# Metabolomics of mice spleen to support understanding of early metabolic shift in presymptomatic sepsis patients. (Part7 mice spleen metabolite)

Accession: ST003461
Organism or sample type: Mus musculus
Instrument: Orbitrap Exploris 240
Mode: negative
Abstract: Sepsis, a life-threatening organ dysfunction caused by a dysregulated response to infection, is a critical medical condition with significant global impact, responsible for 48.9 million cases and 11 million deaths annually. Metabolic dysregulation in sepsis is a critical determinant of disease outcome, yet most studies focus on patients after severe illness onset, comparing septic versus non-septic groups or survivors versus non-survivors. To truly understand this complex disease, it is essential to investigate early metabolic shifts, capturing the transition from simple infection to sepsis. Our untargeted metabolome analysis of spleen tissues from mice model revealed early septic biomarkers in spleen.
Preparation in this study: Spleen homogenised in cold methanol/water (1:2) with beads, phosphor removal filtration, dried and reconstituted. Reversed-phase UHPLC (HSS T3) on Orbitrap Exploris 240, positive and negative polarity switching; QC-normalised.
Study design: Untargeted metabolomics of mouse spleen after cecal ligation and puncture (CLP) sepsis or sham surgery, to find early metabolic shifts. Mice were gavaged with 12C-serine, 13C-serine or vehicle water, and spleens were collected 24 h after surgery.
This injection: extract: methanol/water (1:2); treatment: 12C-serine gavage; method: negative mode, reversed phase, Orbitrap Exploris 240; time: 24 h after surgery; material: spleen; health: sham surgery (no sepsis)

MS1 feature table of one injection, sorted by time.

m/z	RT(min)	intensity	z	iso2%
344.853	0.03	7.8e4	-	-
336.821	0.04	7.3e4	-	-
347.832	0.05	9.3e4	-	-
157.899	0.07	1.1e5	-	-
349.829	0.09	8.4e4	-	-
99.926	0.09	8.1e4	-	-
196.885	0.09	3.7e4	-	-
163.847	0.11	1.3e5	-	-
85.947	0.11	1.2e5	-	-
209.834	0.11	8.8e4	-	-
197.808	0.11	5.1e4	-	-
195.811	0.11	4.2e4	-	-
165.844	0.11	3.9e4	-	-
158.939	0.11	3.3e4	-	-
203.886	0.12	1.2e5	-	-
161.850	0.12	1.2e5	-	-
219.863	0.12	1.1e5	-	-
123.878	0.12	7.6e4	-	-
148.879	0.12	6.6e4	-	-
143.884	0.12	6.0e4	-	-
159.897	0.12	5.2e4	-	-
209.922	0.12	3.8e4	-	-
342.833	0.12	3.4e4	-	-
169.925	0.13	1.3e5	-	-
232.931	0.13	7.7e4	-	-
150.983	0.14	1.0e5	-	-
185.947	0.14	3.4e4	-	-
310.825	0.14	3.3e4	-	-
466.817	0.16	7.7e4	-	-
180.982	0.16	6.0e4	-	-
131.952	0.16	5.5e4	-	-
334.880	0.16	5.4e4	-	-
229.937	0.16	5.0e4	-	-
509.797	0.16	4.5e4	-	-
175.961	0.16	4.0e4	-	-
525.808	0.16	3.8e4	-	-
298.835	0.18	6.8e4	-	-
197.890	0.18	6.0e4	-	-
147.939	0.18	4.4e4	-	-
87.925	0.18	4.2e4	-	-
322.879	0.18	3.5e4	-	-
673.705	0.18	3.3e4	-	-
340.836	0.18	3.2e4	-	-
511.793	0.19	1.9e5	1	-
274.859	0.19	9.2e4	-	-
188.933	0.19	9.2e4	-	-
138.907	0.19	6.8e4	-	-
654.720	0.19	6.7e4	1	-
280.869	0.19	5.2e4	-	-
189.932	0.19	5.2e4	-	-
100.953	0.19	5.0e4	-	-
340.855	0.19	4.2e4	-	-
420.790	0.19	3.9e4	-	-
492.794	0.19	3.7e4	-	-
142.897	0.19	3.6e4	-	-
339.838	0.19	3.6e4	-	-
478.817	0.19	3.5e4	-	-
345.868	0.19	3.3e4	-	-
465.787	0.20	1.8e5	1	15
494.790	0.20	1.3e5	1	52
102.934	0.20	1.1e5	-	-
349.868	0.20	9.3e4	-	-
362.875	0.20	8.5e4	1	-
210.885	0.20	6.8e4	-	-
188.941	0.20	5.3e4	-	-
104.929	0.20	4.4e4	-	-
316.870	0.20	3.8e4	-	-
108.936	0.20	3.4e4	-	-
308.864	0.21	1.7e5	-	-
100.905	0.21	1.2e5	-	-
554.720	0.21	8.9e4	-	-
482.790	0.21	8.7e4	-	-
611.717	0.21	8.4e4	1	-
334.864	0.21	7.9e4	-	-
145.941	0.21	7.9e4	-	-
184.957	0.21	7.8e4	-	-
262.858	0.21	6.0e4	-	-
408.789	0.21	5.9e4	-	-
484.789	0.21	5.6e4	-	-
203.906	0.21	4.6e4	-	-
321.872	0.21	4.5e4	-	-
562.728	0.21	4.3e4	-	-
252.830	0.21	4.0e4	-	-
556.720	0.21	4.0e4	-	-
292.869	0.21	3.9e4	-	-
476.818	0.21	3.5e4	-	-
326.830	0.23	1.7e5	1	45
144.943	0.23	1.5e5	-	-
159.869	0.23	1.2e5	-	-
330.887	0.23	8.1e4	-	-
335.862	0.23	6.7e4	-	-
121.913	0.23	6.4e4	-	-
92.920	0.23	4.6e4	-	-
297.827	0.23	3.7e4	-	-
564.727	0.23	3.4e4	-	-
175.942	0.23	3.1e4	-	-
159.887	0.24	6.3e4	-	-
207.919	0.24	5.7e4	-	-
163.929	0.24	5.3e4	-	-
100.904	0.24	5.2e4	-	-
316.801	0.24	4.1e4	-	-
270.866	0.25	4.1e4	-	-
483.795	0.25	3.8e4	-	-
232.764	0.26	1.8e5	-	-
416.797	0.26	9.1e4	-	-
128.878	0.26	8.5e4	-	-
453.787	0.26	8.3e4	-	-
236.759	0.26	5.7e4	-	-
161.885	0.26	4.9e4	-	-
153.900	0.26	4.9e4	-	-
418.796	0.26	3.5e4	-	-
230.766	0.27	1.2e5	-	-
178.880	0.27	7.3e4	-	-
342.871	0.27	4.7e4	-	-
234.761	0.28	1.4e5	-	-
212.882	0.28	5.5e4	-	-
263.866	0.28	4.8e4	-	-
255.770	0.28	4.4e4	-	-
461.795	0.29	1.3e5	-	-
658.717	0.31	3.1e4	-	-
200.933	0.32	8.0e4	-	-
138.860	0.32	7.9e4	-	-
142.947	0.32	6.0e4	-	-
459.799	0.33	3.5e4	-	-
154.947	0.34	1.7e5	-	-
168.946	0.35	3.8e4	-	-
196.941	0.37	1.2e5	-	-
169.945	0.38	4.0e4	-	-
301.885	0.38	3.6e4	-	-
172.938	0.41	5.1e4	-	-
346.865	0.44	5.6e4	-	-
199.936	0.47	8.2e4	-	-
320.864	0.47	3.2e4	-	-
197.940	0.49	1.1e5	-	-
133.907	0.51	1.2e5	-	-
91.912	0.51	1.0e5	-	-
210.879	0.51	5.8e4	-	-
543.803	0.51	3.5e4	-	-
177.845	0.51	3.2e4	-	-
85.946	0.52	4.9e4	-	-
195.907	0.52	4.3e4	-	-
93.909	0.52	3.4e4	-	-
463.794	0.53	1.2e5	-	-
151.897	0.53	4.6e4	-	-
228.897	0.53	3.5e4	-	-
387.794	0.56	3.3e4	-	-
133.907	0.57	9.8e4	-	-
462.797	0.58	3.4e4	-	-
102.934	0.62	9.1e4	-	-
148.919	0.62	5.6e4	-	-
129.936	0.63	1.7e5	-	-
315.864	0.63	1.1e5	-	-
163.847	0.64	1.8e5	-	-
242.887	0.64	6.2e4	-	-
165.844	0.64	5.7e4	-	-
216.871	0.64	4.2e4	-	-
352.853	0.65	6.8e4	-	-
189.871	0.67	1.5e5	-	-
213.873	0.67	1.1e5	-	-
122.894	0.67	5.4e4	-	-
216.870	0.68	3.5e4	-	-
255.822	0.69	4.6e4	-	-
500.784	0.70	4.7e4	-	-
226.901	0.75	9.1e4	-	-
155.910	0.75	7.0e4	-	-
159.860	0.75	3.2e4	-	-
123.902	0.78	1.8e5	-	-
219.863	0.78	1.8e5	-	-
209.834	0.78	1.5e5	-	-
148.879	0.78	9.0e4	-	-
169.907	0.78	7.9e4	-	-
228.846	0.78	5.7e4	-	-
103.920	0.78	5.5e4	-	-
230.843	0.78	3.6e4	-	-
119.907	0.78	3.4e4	-	-
187.874	0.79	2.1e5	-	-
161.850	0.79	1.7e5	-	-
238.875	0.79	1.1e5	-	-
123.878	0.79	1.0e5	-	-
143.884	0.79	1.0e5	-	-
293.885	0.79	7.9e4	-	-
265.890	0.79	7.3e4	-	-
173.926	0.79	7.3e4	-	-
157.863	0.79	5.3e4	-	-
240.872	0.79	4.2e4	-	-
257.819	0.80	4.9e4	-	-
116.928	0.81	2.1e5	-	-
129.867	0.81	1.5e5	-	-
223.902	0.81	1.4e5	-	-
171.879	0.81	4.5e4	-	-
150.876	0.81	3.5e4	-	-
145.881	0.84	7.1e4	-	-
283.856	0.86	4.0e4	-	-
455.786	0.87	4.1e4	-	-
153.913	0.90	2.0e5	-	-
233.931	0.90	1.8e5	-	-
309.856	0.90	4.8e4	-	-
455.759	0.90	4.5e4	-	-
227.901	0.90	3.5e4	-	-
170.871	0.91	2.1e5	-	-
128.878	0.91	1.5e5	-	-
172.868	0.91	1.3e5	-	-
334.838	0.91	1.3e5	1	50
133.907	0.91	1.3e5	-	-
326.830	0.91	1.1e5	1	-
138.907	0.91	9.9e4	-	-
102.934	0.91	8.4e4	-	-
275.919	0.91	7.6e4	-	-
197.890	0.91	7.2e4	-	-
210.885	0.91	6.8e4	-	-
92.920	0.91	6.5e4	-	-
215.926	0.91	5.9e4	-	-
161.926	0.91	5.7e4	-	-
207.919	0.91	5.6e4	-	-
163.929	0.91	5.4e4	-	-
258.916	0.91	4.7e4	-	-
159.894	0.91	4.6e4	-	-
342.871	0.91	4.5e4	-	-
149.887	0.91	4.4e4	-	-
193.877	0.91	4.4e4	-	-
335.862	0.91	4.4e4	-	-
169.945	0.91	4.3e4	-	-
164.895	0.91	4.3e4	-	-
270.866	0.91	4.3e4	-	-
339.838	0.91	4.1e4	-	-
209.927	0.91	4.1e4	-	-
203.906	0.91	3.9e4	-	-
343.870	0.91	3.8e4	-	-
298.835	0.91	3.7e4	-	-
334.864	0.91	3.4e4	-	-
260.838	0.91	3.2e4	-	-
189.858	0.92	7.9e4	-	-
498.785	0.92	7.2e4	-	-
234.761	0.92	3.7e4	-	-
143.865	0.92	3.2e4	-	-
646.687	0.93	3.7e4	-	-
219.845	0.94	1.7e5	-	-
221.842	0.94	1.1e5	-	-
195.811	0.94	5.1e4	-	-
199.805	0.94	3.6e4	-	-
187.861	0.95	1.0e5	-	-
231.871	0.95	1.0e5	-	-
164.836	0.95	1.0e5	-	-
257.914	0.95	9.4e4	-	-
153.900	0.95	7.8e4	-	-
183.848	0.95	7.1e4	-	-
197.808	0.95	6.3e4	-	-
246.965	0.95	5.9e4	-	-
248.887	0.95	5.5e4	-	-
275.880	0.95	5.1e4	-	-
238.858	0.95	5.0e4	-	-
212.882	0.95	5.0e4	-	-
141.868	0.95	4.6e4	-	-
185.845	0.95	4.4e4	-	-
240.855	0.95	3.6e4	-	-
173.876	0.95	3.5e4	-	-
191.867	0.95	3.4e4	-	-
141.912	0.97	5.2e4	-	-
274.960	0.97	3.6e4	-	-
188.908	0.97	3.2e4	-	-
267.848	0.98	3.7e4	-	-
216.871	0.99	3.2e4	-	-
248.904	1.00	8.9e4	-	-
342.824	1.00	3.6e4	-	-
421.837	1.00	3.2e4	-	-
466.816	1.00	3.1e4	-	-
143.935	1.01	1.6e5	-	-
302.874	1.01	1.3e5	-	-
320.886	1.01	1.2e5	-	-
434.867	1.01	1.2e5	-	-
275.906	1.01	1.2e5	-	-
289.949	1.01	9.3e4	-	-
306.869	1.01	9.0e4	1	-
178.949	1.01	8.2e4	-	-
260.919	1.01	6.8e4	-	-
220.909	1.01	6.7e4	-	-
117.936	1.01	6.1e4	-	-
276.914	1.01	4.3e4	-	-
312.916	1.01	4.3e4	-	-
302.913	1.01	4.3e4	-	-
462.840	1.01	4.2e4	-	-
365.884	1.01	3.8e4	-	-
321.899	1.01	3.6e4	-	-
436.866	1.01	3.3e4	-	-
179.936	1.02	1.9e5	-	-
136.872	1.02	1.8e5	-	-
134.875	1.02	1.3e5	-	-
303.913	1.02	7.9e4	-	-
180.862	1.02	7.8e4	-	-
178.865	1.02	6.9e4	-	-
205.936	1.02	6.5e4	-	-
138.869	1.02	5.6e4	-	-
144.904	1.02	5.1e4	-	-
450.841	1.02	5.0e4	-	-
182.860	1.02	3.9e4	-	-
154.933	1.02	3.8e4	-	-
140.868	1.02	3.4e4	-	-
157.881	1.02	3.2e4	-	-
168.836	1.03	1.8e5	-	-
172.830	1.03	1.7e5	-	-
625.187	1.05	1.2e5	-	-
226.966	1.06	3.5e4	-	-
258.916	1.07	5.2e4	-	-
232.130	1.08	1.6e5	-	-
248.918	1.08	6.6e4	-	-
258.039	1.09	1.5e5	-	-
196.894	1.09	8.7e4	-	-
289.033	1.11	1.1e5	-	-
218.817	1.12	2.1e5	-	-
74.025	1.12	1.7e5	-	-
157.863	1.12	1.5e5	-	-
179.056	1.12	1.4e5	-	-
203.844	1.12	1.4e5	-	-
138.860	1.12	1.0e5	-	-
201.071	1.12	8.9e4	-	-
211.831	1.12	8.6e4	-	-
229.012	1.12	7.4e4	-	-
203.087	1.12	6.7e4	-	-
75.009	1.12	6.6e4	-	-
165.837	1.12	5.9e4	-	-
271.004	1.13	1.9e5	-	-
286.978	1.13	1.8e5	-	-
113.036	1.13	1.6e5	-	-
177.845	1.13	1.6e5	-	-
179.842	1.13	1.4e5	-	-
147.030	1.13	1.1e5	-	-
181.838	1.13	8.6e4	-	-
203.074	1.13	7.3e4	-	-
129.867	1.13	7.0e4	-	-
171.007	1.13	4.6e4	-	-
259.816	1.14	2.0e5	-	-
269.938	1.14	1.8e5	-	-
246.146	1.14	1.7e5	-	-
273.157	1.14	1.5e5	-	-
260.125	1.14	1.4e5	-	-
129.019	1.14	1.1e5	-	-
272.958	1.14	8.7e4	-	-
115.004	1.14	8.0e4	-	-
209.030	1.14	4.8e4	-	-
87.009	1.14	4.8e4	-	-
187.874	1.14	4.1e4	-	-
221.926	1.15	1.8e5	-	-
186.934	1.15	1.6e5	-	-
310.941	1.15	1.2e5	-	-
343.093	1.15	9.5e4	-	-
242.115	1.15	9.3e4	-	-
96.960	1.15	8.1e4	-	-
223.923	1.15	5.4e4	-	-
300.049	1.15	5.1e4	-	-
228.900	1.15	3.6e4	-	-
239.034	1.15	3.5e4	-	-
183.848	1.16	1.8e5	-	-
185.845	1.16	1.4e5	-	-
168.836	1.16	1.4e5	-	-
172.830	1.16	1.2e5	-	-
299.919	1.16	8.9e4	-	-
177.913	1.16	8.8e4	-	-
221.903	1.16	6.7e4	-	-
211.084	1.16	5.6e4	-	-
181.029	1.16	4.9e4	-	-
170.833	1.17	2.1e5	-	-
196.029	1.17	1.8e5	-	-
391.902	1.17	1.6e5	-	-
126.881	1.17	1.6e5	-	-
201.052	1.17	1.6e5	-	-
170.871	1.17	1.4e5	-	-
249.880	1.17	1.1e5	-	-
188.068	1.17	9.6e4	-	-
172.868	1.17	8.4e4	-	-
128.878	1.17	8.1e4	-	-
245.089	1.17	6.2e4	-	-
174.829	1.17	5.6e4	-	-
238.859	1.17	5.0e4	-	-
166.018	1.17	4.7e4	-	-
311.844	1.17	3.6e4	-	-
240.855	1.17	3.3e4	-	-
127.051	1.18	1.1e5	-	-
141.868	1.18	1.1e5	-	-
143.865	1.18	6.7e4	-	-
248.107	1.18	6.0e4	-	-
248.922	1.18	5.5e4	-	-
245.921	1.19	1.8e5	-	-
101.072	1.19	5.1e4	-	-
274.998	1.19	4.7e4	-	-
275.054	1.19	4.5e4	-	-
258.979	1.21	8.9e4	-	-
156.078	1.21	8.2e4	-	-
255.110	1.21	8.2e4	-	-
124.991	1.21	6.8e4	-	-
355.136	1.21	6.7e4	-	-
184.073	1.21	5.4e4	-	-
273.030	1.21	5.2e4	-	-
298.114	1.21	4.8e4	-	-
316.001	1.21	4.4e4	-	-
189.940	1.22	1.9e5	-	-
195.051	1.22	1.8e5	-	-
217.048	1.22	1.5e5	-	-
403.149	1.22	1.4e5	-	-
151.077	1.22	1.2e5	-	-
181.072	1.22	1.1e5	-	-
